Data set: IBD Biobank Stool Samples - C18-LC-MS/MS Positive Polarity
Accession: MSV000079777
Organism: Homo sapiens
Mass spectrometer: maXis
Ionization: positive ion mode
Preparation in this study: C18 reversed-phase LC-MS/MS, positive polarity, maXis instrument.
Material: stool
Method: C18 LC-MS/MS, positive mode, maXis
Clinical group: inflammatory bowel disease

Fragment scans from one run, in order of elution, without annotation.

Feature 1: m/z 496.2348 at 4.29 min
'107.049','8';'239.107','9';'249.113','8';'266.074','9';'327.195','31';'328.201','9';'339.203','15';'357.205','100';'358.209','20';'359.211','9';'389.176','22';'391.183','10';'415.193','10';'432.221','10';'478.225','44';'479.228','14';'480.214','8';'494.280','13'

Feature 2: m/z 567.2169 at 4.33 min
'193.122','18';'197.038','10';'217.127','15';'221.154','12';'231.137','10';'243.133','10';'271.131','13';'299.199','48';'309.182','13';'327.195','100';'328.199','12';'329.199','18';'357.143','13';'358.757','10';'359.160','10';'367.205','15';'446.193','13';'475.347','10'

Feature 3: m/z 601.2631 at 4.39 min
'225.098','11';'227.123','6';'238.107','11';'239.116','24';'253.132','100';'254.139','69';'255.144','24';'269.126','6';'271.110','15';'273.132','6';'287.139','16';'288.135','7';'299.143','9';'329.107','7';'347.121','16';'349.139','10';'421.193','7';'502.172','6'

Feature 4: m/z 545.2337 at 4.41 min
'162.118','24';'196.126','15';'237.935','14';'243.260','14';'279.105','13';'285.182','19';'297.182','17';'329.206','19';'341.114','14';'351.187','18';'359.122','15';'369.204','100';'370.205','23';'410.168','16';'433.121','14';'433.162','20';'442.110','18';'545.229','40'

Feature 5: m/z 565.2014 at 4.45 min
'165.154','12';'178.933','12';'188.051','15';'193.123','14';'251.085','12';'253.130','19';'282.161','26';'282.202','12';'297.183','81';'310.147','15';'311.159','28';'323.164','21';'325.178','100';'326.188','21';'327.194','28';'391.179','11';'412.268','14';'454.141','12'

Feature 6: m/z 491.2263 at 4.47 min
'124.076','10';'133.041','6';'217.123','8';'231.130','6';'236.237','35';'255.094','8';'257.153','7';'273.145','6';'273.182','9';'283.170','6';'284.132','8';'299.142','6';'313.210','14';'314.217','8';'315.194','100';'316.195','39';'325.178','8';'366.661','6'

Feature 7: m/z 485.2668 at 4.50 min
'140.069','5';'162.111','100';'163.118','5';'190.018','6';'193.122','10';'217.120','8';'219.141','7';'241.128','5';'257.154','5';'271.173','5';'299.142','5';'311.199','6';'313.216','83';'323.202','10';'325.208','15';'337.207','5';'426.196','8';'453.232','5'

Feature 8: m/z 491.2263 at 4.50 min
'193.122','6';'201.090','3';'217.121','11';'231.136','6';'233.154','4';'245.152','3';'257.154','7';'270.158','3';'271.168','6';'313.215','100';'314.220','23';'315.195','5';'315.220','4';'323.199','7';'325.215','9';'326.218','4';'471.240','3';'489.248','7'

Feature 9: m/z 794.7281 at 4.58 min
'120.081','31';'136.075','21';'157.095','8';'185.090','14';'185.165','16';'203.102','100';'204.103','16';'213.158','18';'242.151','8';'269.122','7';'277.119','7';'290.134','23';'311.169','8';'345.150','7';'437.188','7';'470.264','9';'541.294','8';'640.364','7'

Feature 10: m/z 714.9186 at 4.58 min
'120.081','11';'173.127','42';'201.121','26';'215.137','100';'216.142','18';'254.146','17';'300.156','17';'313.215','16';'325.142','10';'327.200','10';'342.201','9';'349.176','63';'350.179','32';'370.206','9';'371.203','9';'423.670','9';'429.245','13';'528.267','12'

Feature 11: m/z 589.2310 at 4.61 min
'97.063','37';'121.062','26';'143.056','35';'154.060','42';'167.068','100';'168.076','95';'199.040','68';'247.047','46';'259.043','51';'301.088','39';'311.164','31';'326.184','69';'343.135','31';'357.149','26';'372.170','26';'393.168','42';'524.219','52';'525.223','36'

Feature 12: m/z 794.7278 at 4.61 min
'120.081','52';'136.075','36';'185.090','28';'185.163','28';'201.085','18';'203.103','100';'204.104','22';'213.158','28';'242.147','23';'258.102','16';'270.190','18';'290.132','30';'313.215','19';'329.177','16';'357.174','25';'358.169','20';'417.173','15';'437.186','18'
